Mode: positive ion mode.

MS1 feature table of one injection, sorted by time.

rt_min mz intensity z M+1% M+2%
16.10 674.666 5.1e1 - - -
16.10 690.687 4.1e1 - - -
16.10 678.694 3.8e1 - - -
16.10 688.681 3.5e1 - - -
16.10 655.609 2.6e1 - - -
16.10 380.341 1.8e1 - - -
16.11 590.570 7.6e1 - - -
16.11 582.604 6.7e1 - - -
16.11 602.562 5.0e1 - - -
16.11 692.716 3.6e1 - - -
16.11 659.644 3.2e1 - - -
16.11 704.698 3.1e1 - - -
16.11 587.525 2.7e1 - - -
16.12 583.424 7.6e1 1 56 -
16.12 634.632 7.3e1 - - -
16.12 576.546 6.7e1 - - -
16.12 581.583 5.5e1 - - -
16.12 579.579 5.3e1 - - -
16.12 243.888 5.3e1 - - -
16.12 629.585 2.9e1 - - -
16.12 245.887 1.8e1 - - -
16.13 601.431 7.7e1 - - -
16.13 565.559 5.3e1 - - -
16.13 520.486 3.2e1 - - -
16.13 511.507 2.4e1 - - -
16.13 611.654 2.3e1 - - -
16.13 514.541 1.9e1 - - -
16.13 734.757 1.8e1 - - -
16.13 406.335 4.9e1 - - -
16.13 628.583 4.3e1 - - -
16.13 617.587 3.4e1 - - -
16.13 651.659 3.2e1 - - -
16.13 508.501 3.0e1 - - -
16.13 547.499 2.8e1 - - -
16.13 381.245 2.6e1 - - -
16.13 181.122 2.4e1 - - -
16.13 585.520 2.0e1 - - -
16.13 683.627 1.9e1 - - -
16.13 102.128 1.9e1 - - -
16.14 564.550 7.9e1 - - -
16.14 600.425 7.4e1 - - -
16.14 646.636 6.1e1 - - -
16.14 619.611 4.2e1 - - -
16.14 534.514 3.8e1 - - -
16.14 542.568 2.9e1 - - -
16.14 726.690 2.5e1 - - -
16.14 509.481 2.4e1 - - -
16.15 624.642 6.0e1 - - -
16.15 526.529 4.8e1 - - -
16.15 638.666 4.7e1 - - -
16.15 643.604 3.4e1 - - -
16.15 401.300 3.0e1 - - -
16.15 728.712 2.1e1 - - -
16.15 445.317 1.9e1 - - -
16.16 562.536 5.9e1 - - -
16.16 560.517 4.6e1 - - -
16.16 709.456 3.5e1 - - -
16.16 528.546 2.7e1 - - -
16.17 524.529 5.5e1 - - -
16.17 614.568 5.2e1 - - -
16.17 603.574 5.0e1 - - -
16.17 649.644 3.7e1 - - -
16.17 487.376 2.6e1 - - -
16.17 698.654 2.5e1 - - -
16.17 533.472 2.1e1 - - -
16.18 606.599 9.1e1 - - -
16.18 546.505 4.1e1 - - -
16.18 574.538 4.1e1 - - -
16.18 642.597 3.8e1 - - -
16.18 243.892 3.7e1 - - -
16.18 715.221 2.2e1 - - -
16.18 507.461 1.9e1 - - -
16.18 468.449 1.7e1 - - -
16.19 290.216 8.6e1 - - -
16.19 608.617 8.1e1 - - -
16.19 268.233 7.3e1 - - -
16.19 664.684 5.6e1 - - -
16.19 301.298 5.3e1 - - -
16.19 623.638 5.0e1 - - -
16.19 619.599 4.9e1 - - -
16.19 591.571 4.8e1 - - -
16.19 672.652 4.6e1 - - -
16.19 250.184 4.5e1 - - -
16.19 575.536 3.8e1 - - -
16.19 671.646 3.6e1 - - -
16.19 284.187 2.3e1 - - -
16.19 715.204 2.0e1 - - -
16.19 599.424 8.6e1 - - -
16.19 633.622 4.5e1 - - -
16.19 254.254 3.8e1 - - -
16.19 705.705 2.8e1 - - -
16.19 186.985 2.1e1 - - -
16.19 740.720 1.7e1 - - -
16.20 622.626 7.4e1 - - -
16.20 608.623 6.7e1 - - -
16.20 609.612 5.0e1 - - -
16.20 630.601 4.9e1 - - -
16.20 569.587 3.7e1 - - -
16.20 680.693 3.7e1 - - -
16.20 570.591 3.2e1 - - -
16.20 182.968 2.8e1 - - -
16.21 560.524 4.2e1 - - -
16.21 539.533 3.8e1 - - -
16.21 510.496 3.5e1 - - -
16.21 549.517 3.3e1 - - -
16.21 542.576 2.9e1 - - -
16.22 660.648 5.5e1 - - -
16.22 674.658 4.3e1 - - -
16.22 520.497 3.4e1 - - -
16.22 682.655 2.9e1 - - -
16.22 583.602 2.6e1 - - -
16.22 709.465 2.4e1 - - -
16.22 385.297 2.3e1 - - -
16.22 732.742 2.1e1 - - -
16.22 102.090 2.0e1 - - -
16.23 524.519 6.3e1 1 42 -
16.23 536.523 5.7e1 - - -
16.23 645.616 4.5e1 - - -
16.23 688.681 4.3e1 - - -
16.23 141.986 3.2e1 - - -
16.23 357.264 2.8e1 - - -
16.23 102.131 2.1e1 - - -
16.24 594.595 9.1e1 - - -
16.24 648.648 6.2e1 - - -
16.24 659.631 4.1e1 - - -
16.24 223.988 1.7e1 - - -
16.24 144.986 9.1e1 - - -
16.24 636.652 7.0e1 - - -
16.24 538.538 6.5e1 - - -
16.24 581.583 4.8e1 - - -
16.24 357.271 3.2e1 - - -
16.24 670.619 3.2e1 - - -
16.24 712.678 2.2e1 - - -
16.25 628.590 4.4e1 - - -
16.25 690.695 4.3e1 - - -
16.25 146.984 4.2e1 - - -
16.25 406.341 4.2e1 - - -
16.25 642.596 3.9e1 - - -
16.25 657.605 2.9e1 - - -
16.25 615.573 2.8e1 - - -
16.25 136.024 2.1e1 - - -
16.25 927.260 1.7e1 - - -
16.26 646.627 7.0e1 1 64 -
16.26 652.674 5.1e1 - - -
16.26 563.535 4.5e1 - - -
16.26 656.249 4.5e1 - - -
16.26 617.583 3.9e1 - - -
16.26 661.661 3.2e1 - - -
16.26 706.681 2.9e1 - - -
16.26 482.464 2.8e1 - - -
16.26 698.635 2.4e1 - - -
16.26 341.273 1.8e1 - - -
16.27 628.199 6.4e1 - - -
16.27 644.616 5.3e1 - - -
16.27 658.632 5.2e1 - - -
16.27 512.527 3.4e1 - - -
16.27 570.593 3.1e1 - - -
16.27 506.474 2.6e1 - - -
16.27 657.227 2.5e1 - - -
16.27 643.227 2.4e1 - - -
16.27 545.491 2.2e1 - - -
16.28 576.558 7.2e1 - - -
16.28 664.675 6.5e1 - - -
16.28 630.607 6.0e1 - - -
16.28 621.606 5.4e1 - - -
16.28 519.471 1.9e1 - - -
16.28 617.463 1.9e1 - - -
16.29 594.600 8.7e1 - - -
16.29 522.509 4.7e1 - - -
16.29 631.603 4.2e1 - - -
16.29 645.619 4.1e1 - - -
16.29 603.570 3.9e1 - - -
16.29 692.705 3.8e1 - - -
16.29 523.498 3.2e1 - - -
16.29 513.399 2.2e1 - - -
16.29 145.958 1.8e1 - - -
16.30 610.619 5.9e1 1 53 -
16.30 562.545 5.3e1 - - -
16.30 496.483 4.3e1 - - -
16.30 704.709 3.8e1 - - -
16.30 575.542 3.7e1 - - -
16.30 601.556 2.7e1 - - -
16.30 643.605 2.5e1 - - -
16.30 558.516 2.4e1 - - -
16.30 552.553 7.9e1 - - -
16.30 590.577 7.3e1 - - -
16.30 567.572 4.9e1 - - -
16.30 574.542 4.5e1 - - -
16.30 565.556 4.1e1 - - -
16.31 524.524 6.2e1 - - -
16.31 605.583 5.7e1 - - -
16.31 676.671 4.5e1 - - -
16.31 628.590 4.1e1 - - -
16.31 537.518 3.9e1 - - -
16.31 510.512 3.8e1 - - -
16.31 494.469 3.4e1 - - -
16.31 517.438 2.2e1 - - -
16.32 620.618 8.4e1 - - -
16.32 636.644 8.1e1 - - -
16.32 510.501 5.0e1 - - -
16.32 690.687 4.5e1 - - -
16.32 337.333 4.2e1 - - -
16.32 661.642 3.7e1 - - -
16.32 525.521 2.4e1 - - -
16.32 612.644 2.2e1 - - -
16.32 639.682 1.8e1 - - -
16.32 112.090 1.7e1 - - -
16.33 579.569 5.9e1 - - -
16.33 616.583 5.3e1 - - -
16.33 696.679 3.8e1 - - -
16.33 569.583 3.4e1 - - -
16.34 580.590 8.2e1 - - -
16.34 565.546 4.8e1 - - -
16.34 678.696 4.4e1 - - -
16.34 567.557 4.2e1 - - -
16.34 526.532 4.1e1 - - -
16.34 484.394 3.0e1 - - -
16.34 339.351 2.4e1 - - -
16.34 424.362 2.4e1 - - -
16.34 529.442 2.2e1 - - -
16.34 679.457 1.9e1 - - -
16.35 609.619 4.9e1 - - -
16.35 630.597 4.9e1 - - -
16.35 614.574 4.4e1 - - -
16.35 682.680 3.3e1 - - -
16.35 542.566 2.7e1 - - -
16.35 506.462 2.4e1 - - -
16.35 102.128 2.1e1 - - -
16.35 622.638 7.2e1 - - -
16.35 607.606 5.9e1 - - -
16.35 508.490 3.5e1 - - -
16.35 691.687 3.3e1 - - -
16.35 597.623 2.2e1 - - -
16.36 662.656 7.8e1 - - -
16.36 576.554 5.8e1 - - -
16.36 603.561 3.7e1 - - -
16.36 571.491 2.5e1 - - -
16.36 703.688 2.0e1 - - -
16.36 512.416 1.7e1 - - -
16.37 648.652 7.9e1 - - -
16.37 561.523 3.5e1 - - -
16.37 371.289 2.5e1 - - -
16.37 544.497 1.9e1 - - -
16.38 881.631 6.5e1 - - -
16.38 624.649 5.1e1 - - -
16.38 675.646 3.0e1 - - -
16.38 103.959 3.0e1 - - -
16.38 641.592 3.0e1 - - -
16.38 673.649 2.8e1 - - -
16.38 429.325 2.5e1 - - -
16.38 521.483 2.1e1 - - -
16.39 588.556 5.2e1 - - -
16.39 607.286 1.9e1 - - -
16.40 538.539 6.0e1 - - -
16.40 582.596 5.3e1 - - -
16.40 589.542 4.4e1 - - -
16.40 534.511 3.4e1 - - -
16.40 539.535 2.9e1 - - -
16.40 497.486 2.5e1 - - -
16.41 580.582 9.0e1 - - -
16.41 632.621 6.9e1 - - -
16.41 837.606 6.2e1 1 51 -
16.41 577.553 5.0e1 - - -
16.41 680.685 4.9e1 - - -
16.41 385.296 3.1e1 - - -
16.41 525.531 2.9e1 - - -
16.41 541.564 2.1e1 - - -
16.41 744.739 2.0e1 - - -
16.41 136.024 1.7e1 - - -
16.41 646.624 6.1e1 - - -
16.41 678.678 5.4e1 - - -
16.41 560.515 3.5e1 - - -
16.41 685.644 2.3e1 - - -
16.42 610.615 7.4e1 - - -
16.42 554.567 6.5e1 - - -
16.42 596.606 6.5e1 - - -
16.42 616.582 6.1e1 - - -
16.42 621.606 5.2e1 - - -
16.42 832.647 4.0e1 1 68 -
16.42 182.194 3.9e1 - - -
16.42 639.666 3.0e1 - - -
16.42 482.455 2.7e1 - - -
16.43 646.637 6.5e1 - - -
16.43 650.666 5.3e1 - - -
16.43 609.615 5.0e1 - - -
16.43 616.596 5.0e1 - - -
16.43 184.990 4.2e1 - - -
16.43 645.626 3.1e1 - - -
16.43 643.294 3.0e1 - - -
16.43 494.476 2.1e1 - - -
16.44 549.524 3.2e1 - - -
16.44 584.621 2.7e1 - - -
16.44 735.454 1.7e1 - - -
16.45 632.611 7.7e1 - - -
16.45 788.622 5.6e1 - - -
16.45 793.582 5.4e1 1 60 -
16.45 593.578 5.3e1 - - -
16.45 591.568 5.1e1 - - -
16.45 605.589 4.2e1 - - -
16.45 533.486 3.2e1 - - -
16.45 698.656 2.3e1 - - -
16.46 590.570 7.1e1 - - -
16.46 538.539 5.9e1 - - -
16.46 562.538 4.9e1 - - -
16.46 217.110 2.5e1 - - -
16.46 503.424 2.4e1 - - -
16.46 440.369 1.8e1 - - -
16.46 534.516 3.2e1 - - -
16.46 671.620 3.1e1 - - -
16.46 520.496 3.0e1 - - -
16.46 507.466 2.1e1 - - -
16.47 749.548 6.7e1 - - -
16.47 744.598 6.1e1 - - -
16.47 549.533 3.2e1 - - -
16.47 546.496 2.9e1 - - -
16.47 721.724 2.2e1 - - -
16.47 243.891 2.0e1 - - -
16.47 514.542 1.9e1 - - -
16.47 732.756 1.9e1 - - -
16.47 136.026 1.7e1 - - -
16.48 540.546 5.6e1 - - -
16.48 595.598 4.9e1 - - -
16.48 647.633 3.7e1 - - -
16.48 528.548 1.8e1 - - -
16.49 622.627 7.7e1 - - -
16.49 634.634 6.6e1 - - -
16.49 666.693 4.2e1 - - -
16.49 661.653 2.5e1 - - -
16.49 485.375 1.9e1 - - -
16.50 813.532 9.0e1 - - -
16.50 564.558 8.3e1 - - -
16.50 621.615 5.1e1 - - -
16.50 524.519 3.6e1 - - -
16.50 103.960 3.0e1 - - -
16.51 637.620 5.3e1 - - -
16.51 688.674 4.0e1 - - -
16.51 701.573 3.5e1 - - -
16.51 570.591 2.8e1 - - -
16.51 102.129 2.7e1 - - -
16.51 691.679 2.5e1 - - -
16.51 751.541 2.4e1 - - -
16.51 497.496 2.2e1 - - -
16.52 604.584 8.2e1 - - -
16.52 619.589 5.1e1 - - -
16.52 560.524 4.5e1 - - -
16.52 603.564 4.3e1 - - -
16.52 146.983 4.2e1 - - -
16.52 635.641 4.1e1 - - -
16.52 401.288 3.0e1 - - -
16.52 547.509 3.0e1 - - -
16.52 518.465 2.4e1 - - -
16.52 511.504 1.9e1 - - -
16.52 170.098 1.7e1 - - -
16.52 140.998 1.7e1 - - -
16.52 581.590 5.3e1 - - -
16.52 182.193 4.7e1 - - -
16.52 672.651 4.5e1 - - -
16.52 508.490 3.5e1 - - -
16.52 703.663 3.4e1 - - -
16.52 611.620 3.1e1 - - -
16.52 712.670 2.8e1 - - -
16.52 143.962 2.4e1 - - -
16.52 487.363 1.8e1 - - -
16.53 607.599 5.8e1 - - -
16.53 605.579 5.2e1 - - -
16.53 563.539 4.5e1 - - -
16.53 591.568 4.5e1 - - -
16.53 579.569 4.5e1 - - -
16.53 443.340 3.3e1 - - -
16.53 570.465 2.7e1 - - -
16.53 569.586 2.6e1 - - -
16.53 577.392 1.8e1 - - -
16.54 646.626 6.6e1 - - -
16.54 672.639 4.1e1 - - -
16.54 600.558 3.1e1 - - -
16.54 693.457 2.9e1 - - -
16.54 136.023 1.9e1 - - -
16.55 650.658 5.5e1 - - -
16.55 610.191 5.3e1 1 60 -
16.55 512.523 3.8e1 - - -
16.55 401.293 3.6e1 - - -
16.55 542.574 2.7e1 - - -
16.55 484.494 2.0e1 - - -
16.56 608.616 7.3e1 - - -
16.56 616.589 5.2e1 - - -
16.56 555.562 3.4e1 - - -
16.56 677.670 3.3e1 - - -
16.56 545.484 2.8e1 - - -
16.56 532.480 2.5e1 - - -
16.56 385.295 2.5e1 - - -
16.57 594.600 8.7e1 - - -
16.57 618.594 7.2e1 - - -
16.57 538.549 5.9e1 - - -
16.57 610.634 5.5e1 - - -
16.57 700.661 3.1e1 - - -
16.57 217.107 2.5e1 - - -
16.57 526.428 2.3e1 - - -
16.57 613.528 4.5e1 - - -
16.57 588.554 4.3e1 - - -
16.57 553.552 4.2e1 - - -
